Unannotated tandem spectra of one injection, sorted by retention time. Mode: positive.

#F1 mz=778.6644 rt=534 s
* 221.0471: 12
* 237.0422: 10
* 461.2948: 4
* 473.3301: 17
* 479.3049: 4
* 489.3239: 4
* 491.3414: 18
* 507.3357: 3
* 725.6113: 7
* 731.5876: 5
* 743.6209: 100
* 761.6304: 28
* 778.6592: 75

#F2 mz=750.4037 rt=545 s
* 709.3798: 100
* 750.4092: 13

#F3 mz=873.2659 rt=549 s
* 59.0629: 17
* 59.0835: 1
* 690.7670: 8
* 751.1006: 3
* 768.9176: 3
* 795.0239: 1
* 803.1548: 3
* 811.1099: 1
* 811.1602: 4
* 813.0244: 7
* 813.1180: 3
* 813.4248: 4
* 873.2769: 100

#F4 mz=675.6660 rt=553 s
* 360.3525: 73
* 640.6282: 100
* 658.6396: 4
* 675.6646: 23

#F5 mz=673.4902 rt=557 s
* 358.3381: 10
* 548.0216: 6
* 638.6110: 100
* 656.3691: 3
* 656.6318: 6

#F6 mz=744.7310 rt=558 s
* 87.0524: 3
* 87.0616: 3
* 88.1135: 54
* 352.2195: 19
* 360.3479: 18
* 513.3235: 12
* 640.6002: 7
* 640.6317: 81
* 727.5147: 7
* 744.7407: 100

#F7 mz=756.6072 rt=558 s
* 337.2424: 17
* 355.2527: 7
* 397.2894: 2
* 416.3041: 1
* 636.5312: 1
* 696.5865: 35
* 714.5982: 3
* 756.6078: 100

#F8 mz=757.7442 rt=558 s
* 100.1129: 12
* 337.2432: 22
* 338.2456: 20
* 355.2533: 14
* 356.2588: 11
* 398.2991: 3
* 417.3139: 3
* 637.5482: 3
* 696.5848: 9
* 697.5873: 100
* 715.5993: 7
* 757.7455: 45

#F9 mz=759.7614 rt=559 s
* 100.1130: 8
* 102.1290: 100
* 337.2479: 12
* 338.2410: 10
* 355.2502: 9
* 357.2566: 3
* 636.5187: 4
* 640.6374: 6
* 641.6448: 4
* 696.5801: 14
* 696.6155: 8
* 697.5928: 11
* 698.5875: 4
* 699.5696: 11
* 699.5983: 15
* 699.6223: 10
* 714.6142: 4
* 759.7504: 89

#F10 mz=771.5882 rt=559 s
* 352.2173: 13
* 360.3440: 5
* 370.2330: 4
* 413.2660: 1
* 431.2873: 14
* 449.2870: 2
* 473.2966: 1
* 491.2923: 3
* 491.3175: 1
* 640.6278: 16
* 706.4536: 3
* 706.5181: 1
* 711.0533: 1
* 711.5599: 23
* 711.5919: 4
* 711.6247: 1
* 729.5809: 4
* 736.5176: 1
* 753.5670: 10
* 753.5944: 3
* 754.5068: 3
* 771.5804: 100

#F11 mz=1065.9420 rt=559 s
* 149.0235: 9
* 167.0334: 3
* 261.1483: 3
* 279.1585: 6
* 360.3518: 4
* 391.2848: 100
* 408.3113: 3
* 640.6280: 72
* 658.6382: 5
* 675.6641: 25
* 1065.9387: 21

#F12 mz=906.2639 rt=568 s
* 207.0321: 1
* 221.0845: 3
* 266.9992: 1
* 281.0518: 3
* 295.1028: 1
* 299.0639: 1
* 341.0175: 4
* 355.0702: 12
* 359.0280: 1
* 400.9854: 1
* 415.0343: 1
* 429.0884: 17
* 489.0531: 1
* 503.1082: 2
* 577.1313: 1
* 889.2371: 1
* 906.2562: 100

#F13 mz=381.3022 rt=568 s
* 102.1258: 7
* 102.1355: 5
* 103.1317: 14
* 191.0290: 5
* 214.9586: 24
* 216.9413: 10
* 238.9268: 10
* 256.9354: 40
* 260.9608: 100
* 278.9637: 54
* 279.9382: 22
* 280.0976: 17
* 320.8921: 18
* 381.2977: 67

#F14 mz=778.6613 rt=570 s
* 221.0471: 11
* 237.0420: 9
* 473.3299: 15
* 479.2980: 4
* 489.3204: 4
* 491.3365: 16
* 507.3395: 4
* 725.6133: 6
* 731.5839: 6
* 743.6207: 100
* 760.6463: 4
* 761.6341: 28
* 778.6589: 67

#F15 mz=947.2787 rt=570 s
* 59.0660: 44
* 843.1549: 100

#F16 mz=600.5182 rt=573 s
* 85.1023: 2
* 102.1287: 17
* 239.2376: 3
* 327.2386: 6
* 327.2552: 23
* 355.2870: 13
* 383.3177: 28
* 411.3441: 52
* 439.3764: 71
* 467.3959: 3
* 583.4250: 3
* 600.5150: 100

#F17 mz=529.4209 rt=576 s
* 59.0642: 57
* 139.1240: 6
* 469.2062: 15
* 486.9572: 10
* 529.4166: 100

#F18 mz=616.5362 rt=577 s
* 88.1078: 8
* 88.1138: 23
* 102.1281: 100
* 217.1170: 4
* 268.0108: 23
* 283.0022: 19
* 283.0235: 10
* 297.0098: 30
* 299.0003: 15
* 301.0232: 20
* 328.0717: 5
* 414.2713: 12
* 441.3492: 12
* 496.1834: 19
* 553.3292: 20
* 556.1880: 20
* 565.3354: 20
* 581.3627: 21
* 581.5270: 7
* 599.4219: 21

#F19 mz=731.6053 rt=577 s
* 59.0635: 5
* 59.0752: 2
* 549.4418: 2
* 585.2769: 5
* 645.1750: 15
* 666.4044: 6
* 670.2592: 5
* 671.4948: 2
* 696.4341: 12
* 731.6116: 100

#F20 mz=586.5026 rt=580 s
* 59.0632: 6
* 88.1131: 77
* 177.1123: 2
* 327.2537: 8
* 383.3105: 4
* 413.2619: 11
* 415.2634: 2
* 425.3267: 8
* 425.3585: 26
* 509.3245: 3
* 551.5099: 9
* 569.4236: 16
* 586.5014: 100

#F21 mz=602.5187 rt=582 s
* 88.1137: 54
* 95.0840: 5
* 102.1288: 4
* 413.3673: 6
* 441.3898: 12
* 602.5193: 100

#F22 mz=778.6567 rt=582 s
* 221.0475: 16
* 237.0423: 10
* 473.3301: 17
* 479.3062: 5
* 489.3254: 3
* 491.3395: 21
* 725.6083: 7
* 731.5838: 6
* 743.6177: 100
* 760.6470: 3
* 761.6331: 25
* 778.6575: 68

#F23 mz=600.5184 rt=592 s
* 102.1280: 28
* 127.1122: 6
* 327.2512: 43
* 383.3174: 49
* 411.3446: 58
* 439.3797: 100
* 583.4343: 3
* 600.5139: 100

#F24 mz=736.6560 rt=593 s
* 88.1135: 14
* 179.0005: 27
* 180.9771: 6
* 192.9783: 4
* 194.9996: 14
* 358.9647: 3
* 405.0120: 3
* 431.2860: 16
* 439.3766: 4
* 447.2768: 13
* 449.2978: 20
* 579.5239: 10
* 611.2601: 25
* 629.2711: 9
* 671.3391: 5
* 683.5752: 7
* 701.5794: 100
* 702.0563: 6
* 719.5898: 78
* 736.6562: 37

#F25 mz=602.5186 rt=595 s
* 88.1130: 63
* 102.1294: 7
* 103.1331: 2
* 212.1320: 2
* 212.1793: 2
* 217.1222: 7
* 284.9594: 4
* 384.3249: 6
* 385.3209: 5
* 440.3910: 2
* 441.3740: 11
* 483.3649: 22
* 525.2034: 2
* 525.2316: 2
* 542.0724: 4
* 567.2947: 2
* 585.3499: 5
* 602.5195: 100

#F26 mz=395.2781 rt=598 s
* 98.9753: 6
* 150.0236: 4
* 152.0286: 5
* 169.9037: 7
* 230.9421: 7
* 256.9605: 6
* 269.0350: 4
* 273.9363: 4
* 274.9350: 7
* 274.9469: 4
* 290.9675: 4
* 298.8906: 4
* 316.8977: 4
* 316.9304: 11
* 318.8882: 4
* 332.8760: 5
* 334.8734: 11
* 335.0361: 4
* 350.9797: 4
* 353.9401: 16
* 353.9524: 5
* 395.2784: 100

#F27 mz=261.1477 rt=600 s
* 56.9651: 4
* 98.9758: 100
* 99.9789: 23
* 116.9872: 8
* 140.0016: 17
* 141.0050: 9
* 141.0413: 4
* 142.0336: 10
* 158.0151: 4
* 158.9963: 29
* 159.0321: 10
* 160.0010: 21
* 160.0390: 19
* 177.0069: 7
* 177.0422: 8
* 178.0068: 8
* 201.0233: 17
* 201.0591: 5
* 201.0992: 10
* 220.0162: 4
* 220.0518: 7
* 242.9572: 6

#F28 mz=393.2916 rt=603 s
* 71.0875: 8
* 149.0231: 100
* 150.0256: 96
* 151.0277: 52
* 167.0320: 8
* 168.0348: 13
* 169.0367: 10
* 266.9880: 5
* 271.9391: 8
* 272.9400: 13
* 279.1552: 4
* 280.1636: 6
* 281.1638: 14
* 316.8969: 4
* 332.9232: 3
* 332.9921: 4
* 333.0218: 8
* 393.2915: 49

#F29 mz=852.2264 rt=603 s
* 295.0698: 24
* 309.1032: 7
* 534.3452: 8
* 546.7582: 7
* 547.7572: 31
* 547.7859: 7
* 548.3585: 12
* 548.7682: 23
* 561.3669: 9
* 611.8815: 21
* 612.8883: 24
* 800.5925: 9
* 800.6214: 34
* 800.6453: 19
* 816.6611: 100
* 817.6525: 8
* 818.6234: 14
* 834.6548: 39
* 834.6860: 21
* 834.7718: 8
* 835.6834: 11
* 852.2242: 72

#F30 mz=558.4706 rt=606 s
* 59.0624: 6
* 88.1133: 54
* 155.1416: 2
* 168.1585: 3
* 299.2160: 3
* 327.2531: 6
* 355.2865: 24
* 369.2617: 18
* 369.2984: 13
* 383.3119: 12
* 397.2925: 15
* 397.3205: 5
* 397.3481: 3
* 432.9436: 3
* 462.9834: 3
* 480.9990: 2
* 493.0439: 2
* 498.1346: 5
* 498.2103: 4
* 523.4719: 5
* 541.3994: 10
* 558.4655: 100

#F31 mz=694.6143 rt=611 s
* 135.0804: 2
* 149.1320: 2
* 151.0741: 1
* 153.0906: 5
* 163.1474: 2
* 187.1114: 2
* 191.1067: 3
* 191.1791: 4
* 205.1221: 3
* 205.1945: 3
* 219.1378: 5
* 247.2418: 3
* 265.2525: 4
* 417.3344: 6
* 431.3518: 2
* 457.3674: 12
* 471.3820: 5
* 485.3977: 5
* 579.5336: 36
* 595.5078: 2
* 677.5856: 28
* 694.6121: 100

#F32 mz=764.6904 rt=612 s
* 88.1133: 4
* 102.1280: 6
* 579.5333: 100
* 764.6866: 18

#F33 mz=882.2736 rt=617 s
* 576.7917: 1
* 577.8084: 17
* 578.8152: 21
* 579.8154: 12
* 579.8406: 4
* 580.8217: 9
* 581.8179: 6
* 608.8510: 4
* 609.8588: 7
* 609.8818: 4
* 609.8995: 2
* 610.8662: 9
* 611.8712: 8
* 612.8490: 1
* 612.8783: 4
* 612.9017: 3
* 613.8714: 3
* 761.8190: 1
* 802.0430: 1
* 822.1343: 1
* 822.2213: 2
* 882.2719: 100

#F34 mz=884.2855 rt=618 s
* 578.8029: 5
* 579.8205: 30
* 580.8264: 27
* 581.8365: 11
* 582.8501: 3
* 610.8708: 2
* 611.8812: 14
* 612.8644: 1
* 612.8896: 10
* 613.8851: 2
* 824.4973: 1
* 884.2851: 100

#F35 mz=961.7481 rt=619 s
* 440.2257: 1
* 653.5107: 2
* 653.5360: 1
* 655.5147: 1
* 674.5133: 1
* 691.5308: 1
* 692.5126: 1
* 847.6641: 1
* 901.4439: 1
* 901.4726: 1
* 901.5316: 1
* 901.6294: 1
* 926.7991: 7
* 941.8080: 1
* 944.7977: 12
* 944.8619: 1
* 958.6558: 1
* 961.7408: 100

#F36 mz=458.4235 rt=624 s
* 88.1131: 100
* 102.1265: 6
* 127.1132: 4
* 180.9809: 5
* 198.9905: 8
* 256.9689: 3
* 269.1847: 4
* 286.1704: 5
* 297.2078: 15
* 315.1780: 30
* 324.2267: 5
* 327.2511: 10
* 338.9624: 7
* 353.9795: 12
* 371.9931: 12
* 398.0057: 6
* 398.1929: 4
* 398.2945: 35
* 416.3073: 13
* 441.2670: 18
* 441.3214: 25
* 458.4192: 31

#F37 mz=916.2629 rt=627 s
* 610.8717: 18
* 611.8768: 100
* 612.8835: 95
* 613.8901: 54
* 614.8934: 7
* 913.3848: 3

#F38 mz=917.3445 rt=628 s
* 610.9084: 4
* 611.8793: 27
* 612.8834: 100
* 613.8897: 77
* 614.8973: 18
* 914.3932: 4
* 917.3410: 87

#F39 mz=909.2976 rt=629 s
* 551.5020: 3
* 603.8355: 1
* 604.8333: 13
* 605.8408: 17
* 606.8468: 17
* 607.8516: 15
* 608.8583: 13
* 609.8671: 10
* 610.8725: 8
* 611.8749: 4
* 611.9171: 1
* 612.8858: 2
* 613.8995: 1
* 906.3992: 1
* 909.2952: 100

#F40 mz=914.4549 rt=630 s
* 608.8592: 11
* 609.8650: 93
* 610.8720: 100
* 611.8774: 83
* 612.8839: 53
* 613.8897: 23
* 614.8928: 3

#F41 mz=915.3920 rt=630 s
* 609.8657: 14
* 610.8716: 96
* 611.8782: 100
* 612.8843: 72
* 613.8907: 32
* 614.8929: 5

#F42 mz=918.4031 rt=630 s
* 611.8995: 7
* 612.8832: 36
* 613.8881: 100
* 614.8962: 35
* 615.5137: 7
* 615.8943: 8
* 915.3962: 5

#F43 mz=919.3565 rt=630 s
* 612.8864: 10
* 613.8900: 70
* 614.8934: 86
* 615.9016: 14
* 916.3966: 3
* 919.3487: 100

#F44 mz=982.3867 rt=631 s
* 88.1135: 14
* 613.8865: 2
* 634.8737: 2
* 911.3137: 2
* 916.2703: 2
* 922.2935: 9
* 922.3213: 3
* 923.3094: 38
* 924.2811: 3
* 924.3158: 13
* 964.7103: 3
* 982.3945: 100

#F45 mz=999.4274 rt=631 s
* 100.1132: 3
* 102.1277: 12
* 103.1333: 1
* 611.8740: 1
* 612.8712: 1
* 613.8890: 11
* 614.8942: 1
* 917.2671: 9
* 917.3099: 1
* 938.2415: 1
* 939.6223: 1
* 955.2853: 1
* 999.4213: 100

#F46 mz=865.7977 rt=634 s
* 59.0632: 8
* 787.5871: 4
* 787.6232: 2
* 788.5870: 1
* 800.6344: 2
* 800.6472: 1
* 805.4898: 4
* 805.5905: 27
* 830.6810: 3
* 830.7138: 1
* 848.6058: 1
* 848.6410: 4
* 848.6841: 1
* 848.7955: 1
* 865.7960: 100

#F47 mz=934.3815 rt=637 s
* 612.8845: 2
* 613.8911: 22
* 614.8942: 2
* 628.9131: 4
* 629.9189: 47
* 630.9249: 4
* 934.3802: 100

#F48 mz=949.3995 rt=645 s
* 611.8813: 1
* 612.8871: 14
* 613.8931: 10
* 643.9329: 2
* 644.9414: 34
* 645.9472: 18
* 646.9457: 1
* 857.7579: 2
* 946.3847: 1
* 949.4027: 100

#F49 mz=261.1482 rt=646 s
* 98.9756: 100
* 99.9797: 28
* 116.9857: 9
* 140.0016: 22
* 141.0051: 17
* 142.0340: 16
* 157.0277: 5
* 158.0143: 5
* 158.9971: 27
* 159.0311: 19
* 159.9999: 21
* 160.0379: 16
* 164.9511: 6
* 178.0090: 7
* 183.9783: 5
* 200.0599: 7
* 200.9508: 6
* 201.0273: 8
* 201.0681: 15
* 220.0253: 4
* 242.9729: 5
* 247.9084: 7

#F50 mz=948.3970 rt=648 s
* 610.8563: 1
* 611.8617: 1
* 611.8867: 8
* 612.8848: 11
* 612.9037: 2
* 613.8948: 3
* 642.9243: 3
* 643.9353: 21
* 644.9401: 24
* 645.9379: 11
* 647.8412: 1
* 828.2835: 2
* 844.1862: 1
* 846.6812: 1
* 888.0970: 4
* 888.2358: 1
* 948.3981: 100

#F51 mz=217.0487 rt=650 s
* 54.9882: 5
* 56.9669: 3
* 71.9538: 5
* 97.9921: 3
* 98.9756: 100
* 115.9653: 6
* 116.9855: 8
* 133.9748: 6
* 157.0196: 7
* 157.9744: 3
* 158.0119: 78
* 175.9831: 17
* 176.0225: 10
* 217.0474: 7

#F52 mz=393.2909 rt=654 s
* 57.0740: 5
* 71.0883: 3
* 113.1351: 5
* 121.0244: 5
* 149.0229: 100
* 150.0265: 83
* 151.0288: 63
* 167.0340: 12
* 168.0354: 9
* 169.0365: 7
* 271.9420: 6
* 272.9379: 8
* 272.9611: 4
* 280.1667: 6
* 281.1668: 8
* 393.2883: 23

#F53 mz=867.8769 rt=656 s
* 253.2530: 5
* 578.6796: 4
* 579.5327: 75
* 580.5362: 100
* 581.5430: 5
* 581.9090: 4
* 582.1161: 7
* 582.3027: 6
* 582.4848: 4
* 865.0319: 4

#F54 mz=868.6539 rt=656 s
* 579.5351: 36
* 580.5385: 100
* 581.5416: 82

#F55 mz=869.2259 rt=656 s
* 579.5342: 35
* 580.5369: 95
* 581.5394: 100

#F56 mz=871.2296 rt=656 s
* 579.5322: 14
* 580.5357: 42
* 581.5385: 86
* 582.5448: 100
* 583.5471: 63
* 601.5208: 5

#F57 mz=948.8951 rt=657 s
* 83.0900: 2
* 100.1130: 9
* 579.5369: 13
* 580.5378: 21
* 678.5110: 2
* 888.7310: 3
* 888.7828: 1
* 945.6931: 2
* 945.7152: 2
* 945.8361: 2
* 948.8950: 100

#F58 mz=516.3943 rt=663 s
* 57.0724: 3
* 127.1118: 8
* 155.1427: 4
* 327.2529: 60
* 355.2844: 100

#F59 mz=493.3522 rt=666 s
* 60.0823: 3
* 102.1286: 66
* 103.1322: 17
* 327.2546: 9
* 349.2339: 7
* 412.0920: 3
* 433.1359: 4
* 476.3053: 3
* 493.3494: 100

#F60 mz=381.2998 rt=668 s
* 88.1132: 5
* 102.1277: 9
* 214.9476: 4
* 220.9180: 4
* 238.9271: 4
* 252.0470: 4
* 260.8863: 4
* 260.9569: 23
* 262.9849: 6
* 263.0060: 4
* 278.9723: 8
* 280.9311: 3
* 297.9372: 4
* 298.9536: 5
* 302.8812: 8
* 320.8506: 4
* 320.9341: 5
* 321.0232: 6
* 322.9998: 3
* 339.9664: 7
* 364.3032: 5
* 381.2994: 100

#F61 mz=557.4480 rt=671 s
* 59.0630: 64
* 220.9661: 8
* 222.0931: 2
* 307.0876: 5
* 393.1964: 3
* 413.2750: 11
* 436.8059: 3
* 436.9991: 11
* 437.2559: 14
* 453.2401: 3
* 479.2401: 6
* 479.2556: 3
* 480.3607: 9
* 496.9501: 6
* 497.0004: 27
* 497.1703: 6
* 497.2128: 9
* 497.2711: 15
* 540.1580: 8
* 540.1891: 9
* 557.4457: 100

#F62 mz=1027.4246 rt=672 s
* 536.8289: 3
* 616.9208: 5
* 633.9305: 14
* 634.9349: 99
* 635.9378: 15
* 759.0267: 6
* 759.9963: 4
* 760.0278: 16
* 902.3555: 3
* 1027.4283: 100

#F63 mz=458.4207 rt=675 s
* 88.1136: 100
* 102.1304: 7
* 285.1572: 18
* 297.2127: 9
* 339.2130: 5
* 353.2901: 44
* 398.2879: 21
* 441.2644: 5
* 458.4233: 56

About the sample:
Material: lipid standards
Method: positive mode
Run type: standard
Data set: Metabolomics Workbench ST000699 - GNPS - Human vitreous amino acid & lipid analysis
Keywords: Metabolomics Workbench, ST000699, MS analysis
Repository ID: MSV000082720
